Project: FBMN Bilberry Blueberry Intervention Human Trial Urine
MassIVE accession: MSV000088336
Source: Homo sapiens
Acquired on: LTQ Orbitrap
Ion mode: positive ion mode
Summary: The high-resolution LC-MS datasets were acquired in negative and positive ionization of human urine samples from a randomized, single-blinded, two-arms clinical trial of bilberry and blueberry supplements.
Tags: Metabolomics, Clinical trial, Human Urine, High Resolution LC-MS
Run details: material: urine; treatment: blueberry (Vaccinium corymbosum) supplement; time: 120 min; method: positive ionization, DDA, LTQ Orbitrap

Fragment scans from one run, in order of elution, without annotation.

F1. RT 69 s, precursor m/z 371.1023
strong (>30%): 340.9632 355.0698
medium (5-30%): 94.8781 94.8842 120.0803 120.0869 194.7695 194.7877 194.8140 194.8382 194.8732 194.9250 194.9537 195.0055 195.0838 262.7536 270.1688 270.1936 322.1416 322.2217 343.1846 352.9096

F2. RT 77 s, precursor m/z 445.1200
strong (>30%): 340.9517 429.0885
medium (5-30%): 120.0776 142.9014 194.7731 194.8173 194.8389 194.8899 194.9073 194.9447 194.9678 262.7459 270.1750 322.0374 322.1703 340.9073 341.0129 341.0591 343.1783 348.9238 352.8820 409.2552

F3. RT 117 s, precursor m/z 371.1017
strong (>30%): 340.9435 355.0698
medium (5-30%): 94.8762 120.0774 142.9012 172.9108 194.7784 194.7960 194.8142 194.8424 194.8778 194.8955 194.9362 195.0137 195.0972 195.2493 262.7584 270.1745 322.2510 341.0518 343.1936 352.8771

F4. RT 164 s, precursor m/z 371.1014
strong (>30%): 340.9446 355.0698
medium (5-30%): 120.0866 168.1555 172.9259 194.7746 194.8192 194.8490 194.8796 194.9075 194.9425 194.9548 194.9736 194.9886 195.0249 262.7433 270.1911 322.0815 322.2819 343.1738 352.9106
weak (<5%): 195.0525

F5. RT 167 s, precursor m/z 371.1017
strong (>30%): 355.0703
medium (5-30%): 94.8738 120.0738 194.7797 194.8386 194.8576 194.8991 194.9740 195.0541 262.7352 270.1672 322.0974 340.9525 343.1614 352.8668
weak (<5%): 172.9055 194.9415 195.0336 322.1810 322.2996 340.8168 341.0317

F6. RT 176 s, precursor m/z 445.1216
strong (>30%): 340.9823 429.0894
medium (5-30%): 120.0808 142.9064 172.9172 194.8057 194.8287 194.9067 194.9289 194.9678 195.0171 195.0301 195.0980 195.1081 262.7419 270.1825 294.6923 321.9976 322.1805 343.1721 352.8892 409.2666

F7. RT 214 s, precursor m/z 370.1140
strong (>30%): 194.0812 340.9463
medium (5-30%): 94.8768 120.0786 162.0551 168.1594 192.0660 194.7993 194.8844 194.9022 194.9303 194.9685 194.9871 195.0086 195.0509 206.0830 262.7444 270.1754 340.8368 343.1784 348.8986 352.8815

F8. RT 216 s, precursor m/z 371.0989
strong (>30%): 355.0700
medium (5-30%): 194.7676 194.7936 194.8153 194.8316 194.8458 194.8889 194.9130 194.9298 194.9481 195.0255 262.7374 270.1830 322.2725 340.9525 343.1644
weak (<5%): 168.1523 195.0390 195.0595 195.1053 270.2464 322.1630

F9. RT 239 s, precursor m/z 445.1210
strong (>30%): 340.9417 429.0894
medium (5-30%): 120.0846 142.9100 194.7689 194.7788 194.8201 194.8477 194.8797 194.9086 194.9593 195.0373 262.7385 270.1891 322.0412 340.8419 341.0101 341.0525 343.1709 348.9251 352.9007 409.2817

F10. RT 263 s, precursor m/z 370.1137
strong (>30%): 194.0813
medium (5-30%): 94.8845 120.0885 162.0552 194.7802 194.8500 262.7673 270.1974 340.9527 343.2059 348.9326 352.9113
weak (<5%): 142.9157 321.9910 340.9040

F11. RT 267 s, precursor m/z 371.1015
strong (>30%): 340.9990 355.0702
medium (5-30%): 94.8752 101.8688 120.0764 129.0549 142.9008 168.1681 172.9083 194.7848 194.8204 194.8955 194.9727 262.7650 270.1707 282.7213 321.7621 321.9301 322.0623 340.9554 343.2021 352.8751

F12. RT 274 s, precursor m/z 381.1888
strong (>30%): 317.1897
medium (5-30%): 235.0825 254.1571 318.1561 341.0152
weak (<5%): 120.0732

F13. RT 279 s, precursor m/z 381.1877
strong (>30%): 235.0825 317.1901 318.1558
medium (5-30%): 187.0789 194.8077 194.8325 194.8508 194.8700 194.9146 194.9501 195.1057 262.7586 267.1712 269.1861 321.8126 322.0211 322.1498 340.9811 341.0299 343.1946 348.9379
weak (<5%): 173.0863

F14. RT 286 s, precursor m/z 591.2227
strong (>30%): 407.1334
medium (5-30%): 194.8114 194.8310 194.8735 194.9331 262.7598 322.0257 340.9810 343.1963 425.1468 467.1258 474.8965 571.5654 571.7111 571.7629 571.9048
weak (<5%): 194.7680 195.0095 195.0953 270.1416 321.8573

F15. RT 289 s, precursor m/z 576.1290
strong (>30%): 340.9661 397.0707
medium (5-30%): 194.7675 194.7917 194.8096 194.8461 194.8698 194.9638 262.7457 270.1548 322.1463 322.3458 343.1803 348.9341 352.8551 358.9811 409.2292 467.1055 474.9362 480.2605 571.5515 571.6794

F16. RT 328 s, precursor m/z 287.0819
strong (>30%): 177.0675
medium (5-30%): 194.8227 270.1545
weak (<5%): 70.0986 120.0697 194.7954 194.8923 194.9194 262.7454

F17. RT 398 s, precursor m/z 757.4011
strong (>30%): 341.0012 595.3497
medium (5-30%): 195.0142 195.0504 195.0651 195.1555 262.7455 270.1537 341.1076 343.1780 352.8508 409.2283 467.1022 470.2694 474.9247 480.2729 571.5640 631.6172 672.6261 683.9048
weak (<5%): 322.3059 348.9240

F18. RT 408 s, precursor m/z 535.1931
strong (>30%): 299.1281
medium (5-30%): 194.9030 194.9539 195.0155 195.0946 281.1191 341.0045 343.1714 352.8907 467.0932 475.1611
weak (<5%): 194.8657 195.1712 270.1660 322.2638 348.9327

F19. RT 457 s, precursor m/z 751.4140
strong (>30%): 447.2351 597.3650
medium (5-30%): 262.7430 270.1607 293.1864 305.1855 306.1807 341.0206 343.1734 467.0968 474.9550 571.5800 571.8270 672.6212
weak (<5%): 321.9517 322.2316 571.6688

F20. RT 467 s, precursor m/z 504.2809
strong (>30%): 328.2484
medium (5-30%): 269.1747 341.0299 467.1168
weak (<5%): 194.8281 194.9032 194.9244 194.9914 195.0182 343.1899

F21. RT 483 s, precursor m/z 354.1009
strong (>30%): 275.1476 341.0128
medium (5-30%): 120.0863 194.8323 194.8491 194.8870 194.9254 194.9893 195.0214 195.0445 195.0993 195.1222 262.7505 267.0007 270.1926 285.0104 322.0405 322.2012 340.9557 341.0722 343.1799 348.9342

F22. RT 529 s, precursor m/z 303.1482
strong (>30%): 243.1494 283.6847
medium (5-30%): 71.9705 94.8736 120.0739 172.9057 194.8186 194.8661 194.8960 194.9534 194.9967 195.0105 195.0759 195.0997 195.1794 262.7467 267.1492 270.1683 285.1595
weak (<5%): 170.9729 195.1722 225.0061

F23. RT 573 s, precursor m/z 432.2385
strong (>30%): 387.1804
medium (5-30%): 120.0795 194.9415 195.1331 270.1777 281.1022 341.0350 343.1847 352.8859
weak (<5%): 194.9931 195.0551 195.1840 262.7530 369.1694 409.2635

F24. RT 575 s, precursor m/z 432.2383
strong (>30%): 341.0533 387.1802
medium (5-30%): 120.0848 139.0117 143.0278 168.1577 194.9671 195.0120 195.0483 195.0676 195.0851 195.1133 195.1343 195.1914 195.2125 195.2399 262.7463 270.1740 270.2026 343.1794 348.9189 352.7034

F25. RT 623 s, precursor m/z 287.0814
strong (>30%): 177.0675
medium (5-30%): 70.9213 87.8872 94.8792 111.9072 120.0808 142.9057 156.8399 172.9154 194.9753 194.9839 195.0338 195.0673 195.0873 195.1059 195.1600 195.1802 195.2017 195.2205 262.7384 270.1808
weak (<5%): 260.8367

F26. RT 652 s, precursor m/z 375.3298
strong (>30%): 313.2376 341.0501
medium (5-30%): 94.8726 120.0726 142.8966 194.9270 194.9663 194.9958 195.0445 195.0693 195.0862 195.1066 195.1770 211.2059 262.7511 270.1620 322.2299 340.9444 341.1590 343.1835 348.9256 352.8636

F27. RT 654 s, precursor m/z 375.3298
strong (>30%): 313.2378 341.0681
medium (5-30%): 120.0713 120.0802 120.0915 194.9782 194.9953 195.0311 195.0704 195.1003 195.1307 195.2115 211.2053 234.2892 262.7581 270.1736 270.2062 322.2941 343.1941 348.9402 352.8919 352.9211

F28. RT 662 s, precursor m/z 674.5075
strong (>30%): 657.4792
medium (5-30%): 194.9996 195.0774 270.1637 341.0565 343.1798 352.8623 409.2423 467.1030 474.9277 480.2868 503.3090 571.5818 672.6298
weak (<5%): 195.0165 195.0562 243.2323 262.7482 287.2603 322.3716 340.9520 348.9252

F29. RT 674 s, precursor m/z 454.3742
strong (>30%): 437.3477
medium (5-30%): 120.0736 194.9669 195.0396 270.1649 341.0854 343.1944 352.8683
weak (<5%): 195.0980 262.7544 409.2415

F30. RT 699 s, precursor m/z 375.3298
strong (>30%): 283.6848 313.2378 341.0576
medium (5-30%): 94.8815 120.0840 172.9219 194.9480 194.9906 195.0017 195.0843 195.1312 195.1519 195.1612 195.2163 195.2328 211.2070 262.7492 270.1880 322.3984 341.1002 343.1834 352.8983
